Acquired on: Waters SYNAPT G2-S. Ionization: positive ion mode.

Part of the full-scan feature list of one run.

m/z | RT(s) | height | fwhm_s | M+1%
831.6802 | 1122 | 6.7e2 | 91 | 58
261.1958 | 1122 | 6.4e2 | 237 | -
608.3778 | 1122 | 6.4e2 | 37 | -
816.6452 | 1122 | 4.9e2 | 99 | -
828.5104 | 1122 | 4.8e2 | 52 | -
551.3274 | 1122 | 4.8e2 | 17 | -
690.1956 | 1122 | 4.6e2 | 101 | -
750.5374 | 1122 | 4.4e2 | 36 | -
180.1027 | 1122 | 4.1e2 | 50 | -
432.0866 | 1122 | 4.0e2 | 32 | -
503.3006 | 1122 | 3.7e2 | 52 | -
371.3260 | 1126 | 1.0e3 | 277 | -
234.1848 | 1126 | 9.4e2 | 121 | -
512.4144 | 1126 | 8.3e2 | 184 | -
355.2176 | 1126 | 6.0e2 | 49 | -
299.1610 | 1126 | 5.7e2 | 98 | -
250.1800 | 1126 | 5.7e2 | 66 | -
207.1490 | 1126 | 5.2e2 | 139 | -
305.1860 | 1126 | 4.7e2 | 114 | -
164.1078 | 1126 | 4.1e2 | 44 | -
629.3163 | 1126 | 4.1e2 | 29 | -
725.5152 | 1126 | 3.9e2 | 49 | -
249.1962 | 1126 | 3.0e2 | 20 | -
313.3209 | 1130 | 8.7e2 | 78 | -
309.1884 | 1130 | 8.3e2 | 261 | -
539.1572 | 1130 | 7.3e2 | 49 | -
789.6285 | 1130 | 6.2e2 | 77 | -
584.4691 | 1130 | 6.0e2 | 114 | -
170.1301 | 1130 | 5.9e2 | 54 | -
549.4822 | 1130 | 5.8e2 | 66 | -
815.6579 | 1130 | 5.2e2 | 33 | -
760.5760 | 1130 | 5.0e2 | 62 | -
369.3495 | 1130 | 3.9e2 | 45 | -
837.2433 | 1133 | 1.1e3 | 37 | -
199.1809 | 1133 | 1.0e3 | 143 | -
837.2214 | 1133 | 8.3e2 | 57 | -
227.2001 | 1133 | 8.2e2 | 214 | -
659.4874 | 1133 | 6.8e2 | 45 | -
539.1645 | 1133 | 6.7e2 | 66 | -
325.2100 | 1133 | 6.4e2 | 118 | -
320.7146 | 1133 | 6.3e2 | 29 | -
325.3294 | 1133 | 5.5e2 | 183 | -
688.5189 | 1133 | 5.3e2 | 15 | -
211.1807 | 1133 | 5.2e2 | 73 | -
681.4889 | 1133 | 5.2e2 | 54 | -
846.7001 | 1133 | 4.4e2 | 114 | -
162.0930 | 1133 | 4.2e2 | 41 | -
268.2997 | 1138 | 1.1e3 | 289 | -
323.1973 | 1138 | 9.3e2 | 49 | -
328.2071 | 1138 | 7.2e2 | 200 | -
225.1598 | 1138 | 4.4e2 | 15 | -
228.2677 | 1138 | 4.1e2 | 29 | -
669.6208 | 1138 | 4.0e2 | 61 | -
158.1904 | 1138 | 3.8e2 | 52 | -
308.0245 | 1138 | 3.3e2 | 42 | -
823.7610 | 1138 | 3.1e2 | 45 | -
137.1090 | 1138 | 3.0e2 | 20 | -
430.0899 | 1142 | 1.1e3 | 49 | -
607.3880 | 1142 | 1.1e3 | 216 | -
193.1452 | 1142 | 8.0e2 | 94 | -
693.1780 | 1142 | 8.0e2 | 101 | -
652.4072 | 1142 | 7.3e2 | 86 | -
182.1728 | 1142 | 7.1e2 | 183 | -
429.2374 | 1142 | 5.7e2 | 103 | -
793.6772 | 1142 | 5.4e2 | 163 | -
351.0993 | 1142 | 5.1e2 | 66 | -
772.6056 | 1142 | 4.5e2 | 78 | -
564.6064 | 1142 | 4.1e2 | 33 | -
215.2557 | 1142 | 3.8e2 | 37 | -
323.1956 | 1147 | 1.2e3 | 257 | -
223.2168 | 1147 | 1.1e3 | 49 | -
631.1102 | 1147 | 8.2e2 | 135 | -
706.1388 | 1147 | 7.6e2 | 41 | -
723.4999 | 1147 | 6.4e2 | 32 | -
413.2654 | 1147 | 6.2e2 | 185 | -
212.2011 | 1147 | 5.9e2 | 160 | -
417.0333 | 1150 | 8.5e2 | 163 | -
388.2524 | 1150 | 6.7e2 | 102 | -
848.7619 | 1150 | 5.6e2 | 29 | -
181.1579 | 1150 | 5.5e2 | 29 | -
166.1345 | 1150 | 4.2e2 | 98 | -
149.0602 | 1150 | 4.2e2 | 33 | -
267.2091 | 1150 | 4.0e2 | 32 | -
202.1799 | 1150 | 4.0e2 | 61 | -
279.2052 | 1150 | 3.7e2 | 25 | -
411.3719 | 1150 | 3.6e2 | 33 | -
152.1072 | 1155 | 1.2e3 | 220 | -
210.1575 | 1155 | 1.0e3 | 148 | -
845.6880 | 1155 | 7.0e2 | 52 | -
816.6340 | 1155 | 5.6e2 | 74 | -
290.1755 | 1155 | 5.6e2 | 126 | -
483.2189 | 1155 | 5.3e2 | 41 | -
814.6320 | 1155 | 5.1e2 | 20 | -
482.4058 | 1155 | 3.6e2 | 37 | -
501.1485 | 1155 | 3.4e2 | 61 | -
315.1756 | 1155 | 3.3e2 | 25 | -
409.2808 | 1159 | 6.5e2 | 49 | -
251.0466 | 1159 | 5.8e2 | 291 | -
570.4566 | 1159 | 5.8e2 | 114 | -
803.6486 | 1159 | 5.7e2 | 37 | -
193.1698 | 1159 | 5.7e2 | 146 | -
740.4593 | 1159 | 5.6e2 | 106 | -
652.4158 | 1159 | 4.5e2 | 52 | -
565.5180 | 1159 | 4.0e2 | 57 | -
477.3045 | 1159 | 3.4e2 | 45 | -
237.1599 | 1162 | 9.3e2 | 126 | -
259.2819 | 1162 | 8.5e2 | 180 | -
782.1464 | 1162 | 8.0e2 | 127 | -
615.1766 | 1162 | 5.6e2 | 119 | -
764.2086 | 1162 | 5.3e2 | 45 | -
836.7664 | 1162 | 5.2e2 | 33 | -
110.0721 | 1162 | 5.0e2 | 37 | -
688.5123 | 1162 | 4.7e2 | 33 | -
495.2652 | 1162 | 4.6e2 | 33 | -
311.2657 | 1162 | 4.5e2 | 69 | -
707.4832 | 1162 | 4.0e2 | 33 | -
427.3059 | 1162 | 3.6e2 | 45 | -
792.6709 | 1167 | 7.4e2 | 158 | -
389.3957 | 1167 | 5.3e2 | 49 | -
358.0677 | 1167 | 4.3e2 | 82 | -
151.1231 | 1167 | 3.9e2 | 52 | -
421.3483 | 1167 | 3.4e2 | 49 | -
753.2330 | 1170 | 8.5e2 | 138 | -
845.6992 | 1170 | 6.4e2 | 82 | -
430.0847 | 1170 | 6.2e2 | 54 | -
703.5032 | 1170 | 5.1e2 | 25 | -
786.5937 | 1175 | 8.9e2 | 42 | -
541.2606 | 1175 | 7.8e2 | 81 | -
564.3588 | 1175 | 7.2e2 | 168 | -
552.6326 | 1175 | 6.6e2 | 57 | -
632.1085 | 1175 | 6.3e2 | 33 | -
327.0778 | 1175 | 5.9e2 | 135 | -
708.1291 | 1175 | 5.3e2 | 114 | -
441.3181 | 1175 | 4.9e2 | 49 | -
829.6624 | 1175 | 4.5e2 | 61 | -
186.1850 | 1175 | 4.2e2 | 139 | -
154.1230 | 1175 | 3.7e2 | 57 | -
788.6045 | 1179 | 7.4e2 | 66 | -
399.3576 | 1179 | 7.0e2 | 158 | -
402.4087 | 1179 | 4.9e2 | 138 | -
289.1387 | 1179 | 4.8e2 | 32 | -
250.1813 | 1179 | 3.9e2 | 44 | -
255.2318 | 1179 | 3.7e2 | 33 | -
668.6221 | 1184 | 8.5e2 | 62 | -
250.1915 | 1184 | 8.1e2 | 61 | -
347.1850 | 1184 | 8.0e2 | 49 | -
696.4347 | 1184 | 7.9e2 | 74 | -
210.1747 | 1184 | 6.2e2 | 40 | -
614.4822 | 1184 | 5.3e2 | 118 | -
155.1184 | 1184 | 3.9e2 | 54 | -
815.6542 | 1184 | 3.5e2 | 37 | -
758.5690 | 1184 | 3.2e2 | 29 | -
374.3410 | 1187 | 9.0e2 | 445 | -
354.2842 | 1187 | 6.1e2 | 298 | -
533.3476 | 1187 | 5.4e2 | 37 | -
495.2649 | 1187 | 4.7e2 | 32 | -
457.2700 | 1187 | 4.5e2 | 143 | -
110.0715 | 1187 | 4.3e2 | 40 | -
760.5642 | 1187 | 3.8e2 | 33 | -
801.6311 | 1187 | 3.5e2 | 45 | -
415.2525 | 1191 | 9.7e2 | 106 | -
519.1417 | 1191 | 6.9e2 | 50 | -
401.2657 | 1191 | 6.4e2 | 77 | -
607.3957 | 1191 | 5.7e2 | 24 | -
516.5399 | 1191 | 5.5e2 | 25 | -
575.4998 | 1191 | 5.4e2 | 61 | -
685.4348 | 1191 | 5.3e2 | 82 | -
188.1280 | 1191 | 5.2e2 | 126 | -
709.4479 | 1191 | 5.1e2 | 77 | -
789.6172 | 1191 | 4.2e2 | 40 | -
118.0653 | 1191 | 3.3e2 | 33 | -
487.5103 | 1195 | 8.6e2 | 57 | -
224.1645 | 1195 | 5.2e2 | 20 | -
366.1590 | 1195 | 4.9e2 | 86 | -
848.7624 | 1195 | 4.1e2 | 20 | -
787.5895 | 1195 | 3.4e2 | 82 | -
808.7276 | 1195 | 3.2e2 | 20 | -
230.1518 | 1199 | 5.9e2 | 33 | -
304.7419 | 1199 | 5.5e2 | 148 | -
841.6633 | 1199 | 5.2e2 | 114 | -
428.3738 | 1199 | 4.4e2 | 45 | -
264.1965 | 1199 | 4.3e2 | 45 | -
456.6006 | 1199 | 3.7e2 | 64 | -
143.1192 | 1199 | 3.5e2 | 29 | -
322.7138 | 1204 | 7.0e2 | 245 | -
220.1698 | 1204 | 6.2e2 | 318 | -
483.1732 | 1204 | 5.8e2 | 29 | -
195.1228 | 1204 | 5.8e2 | 52 | -
780.1350 | 1204 | 5.3e2 | 45 | -
149.0602 | 1204 | 3.3e2 | 45 | -
469.3893 | 1204 | 2.8e2 | 45 | -
652.4062 | 1207 | 6.8e2 | 107 | -
313.3220 | 1207 | 5.4e2 | 57 | -
831.6807 | 1207 | 5.0e2 | 20 | -
649.4181 | 1207 | 4.4e2 | 32 | -
213.2405 | 1207 | 3.8e2 | 74 | -
577.1237 | 1207 | 3.8e2 | 33 | -
520.1367 | 1207 | 3.8e2 | 52 | -
318.7188 | 1212 | 7.1e2 | 163 | -
459.3073 | 1212 | 5.0e2 | 52 | -
165.1389 | 1212 | 4.9e2 | 180 | -
495.5983 | 1212 | 4.7e2 | 37 | -
816.6446 | 1212 | 4.0e2 | 24 | -
376.3547 | 1216 | 7.1e2 | 180 | -
429.2438 | 1216 | 6.6e2 | 20 | -
843.6844 | 1216 | 5.6e2 | 52 | -
342.0148 | 1216 | 5.2e2 | 49 | -
335.1241 | 1216 | 5.0e2 | 45 | -
658.5059 | 1216 | 3.8e2 | 49 | -
264.7557 | 1216 | 3.7e2 | 37 | -
672.5204 | 1219 | 6.8e2 | 49 | -
472.5744 | 1219 | 4.9e2 | 20 | -
181.1336 | 1219 | 4.6e2 | 44 | -
669.6196 | 1219 | 3.8e2 | 61 | -
311.2415 | 1219 | 2.7e2 | 32 | -
129.1026 | 1224 | 8.1e2 | 69 | -
707.1210 | 1224 | 7.7e2 | 52 | -
710.2007 | 1224 | 7.4e2 | 77 | -
351.0990 | 1224 | 4.5e2 | 49 | -
335.3400 | 1224 | 4.4e2 | 37 | -
388.2547 | 1224 | 4.1e2 | 52 | -
838.7820 | 1224 | 4.0e2 | 37 | -
389.2500 | 1224 | 3.6e2 | 37 | -
252.1710 | 1228 | 9.2e2 | 118 | -
452.6074 | 1228 | 6.8e2 | 188 | -
395.1666 | 1228 | 6.2e2 | 126 | -
794.7219 | 1228 | 5.2e2 | 90 | -
347.3156 | 1228 | 5.0e2 | 40 | -
473.3243 | 1228 | 4.7e2 | 57 | -
561.3744 | 1228 | 4.7e2 | 77 | -
848.7590 | 1228 | 4.1e2 | 50 | -
565.5164 | 1228 | 3.8e2 | 62 | -
539.1617 | 1232 | 8.1e2 | 37 | -
454.6036 | 1232 | 7.0e2 | 254 | -
415.2488 | 1232 | 6.2e2 | 42 | -
153.0911 | 1232 | 5.3e2 | 274 | -
577.3750 | 1232 | 4.6e2 | 37 | -
600.4748 | 1232 | 4.1e2 | 54 | -
481.6218 | 1232 | 3.9e2 | 77 | -
517.3377 | 1232 | 3.9e2 | 57 | -
320.2944 | 1236 | 7.6e2 | 291 | -
244.7870 | 1236 | 7.3e2 | 180 | -
632.1140 | 1236 | 5.6e2 | 98 | -
233.1626 | 1236 | 5.2e2 | 25 | -
230.1505 | 1236 | 5.0e2 | 24 | -
256.2630 | 1236 | 4.8e2 | 118 | -
336.6903 | 1241 | 7.6e2 | 122 | -
470.5780 | 1241 | 6.1e2 | 208 | -
723.5237 | 1241 | 5.3e2 | 40 | -
689.2026 | 1241 | 5.3e2 | 40 | -
681.4920 | 1241 | 4.7e2 | 106 | -
516.5381 | 1241 | 4.2e2 | 65 | -
520.3384 | 1241 | 3.9e2 | 42 | -
497.5935 | 1241 | 3.1e2 | 33 | -
526.4284 | 1244 | 5.1e2 | 86 | -
817.6540 | 1244 | 4.8e2 | 44 | -
313.3649 | 1244 | 3.5e2 | 28 | -
240.8654 | 1244 | 3.4e2 | 57 | -
170.1294 | 1248 | 8.9e2 | 126 | -
483.1771 | 1248 | 6.8e2 | 384 | -
649.4068 | 1248 | 4.0e2 | 45 | -
289.7782 | 1248 | 3.5e2 | 53 | -
323.1293 | 1248 | 2.8e2 | 42 | -
820.7294 | 1248 | 2.8e2 | 45 | -
246.7840 | 1253 | 5.5e2 | 208 | -
175.1448 | 1253 | 5.0e2 | 52 | -
399.3571 | 1253 | 4.9e2 | 52 | -
782.7230 | 1253 | 3.7e2 | 28 | -
649.4308 | 1253 | 3.0e2 | 52 | -
260.7603 | 1256 | 6.6e2 | 254 | -
334.6923 | 1256 | 5.3e2 | 90 | -
428.3731 | 1256 | 4.0e2 | 40 | -
699.4016 | 1256 | 3.7e2 | 24 | -
185.1664 | 1256 | 3.3e2 | 49 | -
427.3896 | 1261 | 8.1e2 | 118 | -
805.4180 | 1261 | 5.7e2 | 77 | -
338.6870 | 1261 | 5.5e2 | 193 | -
287.7789 | 1261 | 5.4e2 | 72 | -
409.2744 | 1261 | 5.1e2 | 28 | -
709.4413 | 1261 | 4.3e2 | 37 | -
151.1234 | 1261 | 4.3e2 | 28 | -
571.2707 | 1261 | 4.3e2 | 25 | -
774.5984 | 1261 | 2.9e2 | 57 | -
761.3949 | 1264 | 6.2e2 | 114 | -
266.1961 | 1264 | 5.9e2 | 33 | -
542.2637 | 1264 | 4.4e2 | 49 | -
325.3261 | 1264 | 3.8e2 | 36 | -
248.7809 | 1264 | 2.6e2 | 45 | -
468.5800 | 1269 | 6.5e2 | 232 | -
213.8467 | 1269 | 5.7e2 | 163 | -
128.1187 | 1269 | 5.6e2 | 61 | -
340.3929 | 1269 | 5.1e2 | 192 | -
561.3582 | 1269 | 4.1e2 | 69 | -
345.7385 | 1269 | 4.1e2 | 45 | -
366.4091 | 1269 | 3.4e2 | 15 | -
751.5716 | 1269 | 3.3e2 | 45 | -
195.1209 | 1269 | 3.2e2 | 20 | -
564.3572 | 1273 | 6.6e2 | 138 | -
495.5999 | 1273 | 3.7e2 | 52 | -
325.2109 | 1273 | 3.5e2 | 72 | -
409.2824 | 1276 | 7.2e2 | 25 | -
688.1869 | 1281 | 9.5e2 | 37 | -
673.3375 | 1281 | 7.6e2 | 143 | -
283.1753 | 1281 | 5.2e2 | 54 | -
693.4553 | 1281 | 4.7e2 | 49 | -
479.2730 | 1281 | 4.5e2 | 106 | -
329.1927 | 1281 | 4.0e2 | 32 | -
693.4426 | 1281 | 4.0e2 | 54 | -
838.2325 | 1281 | 3.5e2 | 33 | -
685.4374 | 1281 | 3.5e2 | 37 | -
808.7313 | 1281 | 3.2e2 | 20 | -
347.7357 | 1281 | 2.9e2 | 69 | -
786.6023 | 1285 | 6.2e2 | 45 | -
801.6318 | 1285 | 5.1e2 | 29 | -
567.3217 | 1285 | 4.5e2 | 52 | -
740.4647 | 1285 | 3.9e2 | 37 | -
270.3146 | 1285 | 3.9e2 | 106 | -
644.4956 | 1285 | 3.4e2 | 40 | -
264.7552 | 1285 | 3.0e2 | 32 | -
497.5978 | 1285 | 3.0e2 | 25 | -
750.5576 | 1289 | 7.6e2 | 114 | -
170.1363 | 1289 | 6.5e2 | 37 | -
813.6073 | 1289 | 6.0e2 | 33 | -
459.3057 | 1289 | 5.4e2 | 29 | -
382.2519 | 1289 | 5.3e2 | 37 | -
237.1584 | 1289 | 5.1e2 | 42 | -
432.2763 | 1289 | 4.3e2 | 52 | -
367.1534 | 1289 | 4.3e2 | 64 | -
278.1086 | 1289 | 4.2e2 | 45 | -
388.2539 | 1289 | 3.5e2 | 54 | -
750.5227 | 1289 | 3.5e2 | 29 | -
137.1083 | 1289 | 3.3e2 | 49 | -
349.3283 | 1293 | 6.2e2 | 172 | -
323.1302 | 1293 | 4.1e2 | 49 | -
389.1920 | 1293 | 3.6e2 | 36 | -
703.5037 | 1293 | 3.5e2 | 40 | -
356.6836 | 1293 | 3.2e2 | 24 | -
641.5878 | 1293 | 3.2e2 | 24 | -
762.2268 | 1298 | 1.1e3 | 49 | -
432.2810 | 1298 | 6.1e2 | 65 | -
211.1816 | 1298 | 5.0e2 | 94 | -
774.5845 | 1298 | 4.9e2 | 33 | -
634.4466 | 1298 | 4.7e2 | 45 | -
327.0766 | 1298 | 4.1e2 | 54 | -
517.3528 | 1298 | 4.0e2 | 29 | -
591.3890 | 1298 | 4.0e2 | 44 | -
479.6246 | 1298 | 3.8e2 | 82 | -
763.2207 | 1301 | 6.4e2 | 33 | -
787.5891 | 1301 | 6.3e2 | 20 | -
527.2439 | 1301 | 6.1e2 | 143 | -
723.4982 | 1301 | 5.3e2 | 64 | -
382.2552 | 1301 | 5.2e2 | 29 | -
379.1936 | 1301 | 5.1e2 | 33 | -
661.4678 | 1301 | 4.5e2 | 33 | -
381.1097 | 1301 | 4.4e2 | 33 | -
271.1514 | 1301 | 4.0e2 | 94 | -
589.4033 | 1301 | 3.6e2 | 40 | -
816.6437 | 1305 | 7.2e2 | 29 | -
401.2639 | 1305 | 6.2e2 | 109 | -
817.6757 | 1305 | 5.4e2 | 54 | -
227.2021 | 1305 | 5.0e2 | 44 | -
473.3228 | 1305 | 4.4e2 | 86 | -
345.1420 | 1305 | 4.2e2 | 41 | -
832.6399 | 1305 | 3.7e2 | 45 | -
210.1574 | 1310 | 6.5e2 | 62 | -
322.2098 | 1310 | 6.3e2 | 44 | -
621.3941 | 1310 | 6.2e2 | 249 | -
193.1459 | 1310 | 5.4e2 | 73 | -
696.6376 | 1310 | 4.8e2 | 49 | -
297.2138 | 1310 | 4.6e2 | 32 | -
846.6996 | 1310 | 4.5e2 | 79 | -
810.7510 | 1310 | 4.0e2 | 61 | -
631.1121 | 1313 | 6.4e2 | 221 | -
441.3214 | 1313 | 4.0e2 | 22 | -
267.2060 | 1313 | 3.5e2 | 37 | -
181.1575 | 1313 | 3.3e2 | 24 | -
334.6954 | 1313 | 3.0e2 | 37 | -
780.1390 | 1318 | 9.9e2 | 33 | -
605.3942 | 1318 | 7.1e2 | 254 | -
371.1031 | 1318 | 5.7e2 | 172 | -
454.2114 | 1318 | 5.2e2 | 143 | -
685.4445 | 1318 | 4.6e2 | 98 | -
365.2769 | 1318 | 4.6e2 | 86 | -
125.0261 | 1318 | 4.6e2 | 45 | -
116.8917 | 1318 | 4.4e2 | 163 | -
547.3297 | 1318 | 3.9e2 | 42 | -
259.2825 | 1322 | 8.2e2 | 143 | -
457.2703 | 1322 | 7.3e2 | 152 | -
832.6881 | 1322 | 6.6e2 | 78 | -
827.6549 | 1322 | 5.8e2 | 24 | -
717.3590 | 1322 | 5.6e2 | 86 | -
731.5299 | 1322 | 4.8e2 | 81 | -
783.1424 | 1322 | 4.7e2 | 54 | -
720.5172 | 1322 | 4.5e2 | 44 | -
803.6397 | 1322 | 4.2e2 | 44 | -
234.1856 | 1322 | 4.1e2 | 41 | -
773.5752 | 1322 | 3.9e2 | 54 | -
261.1965 | 1322 | 3.1e2 | 54 | -
600.4658 | 1326 | 6.0e2 | 89 | -
761.5688 | 1326 | 5.8e2 | 62 | 57
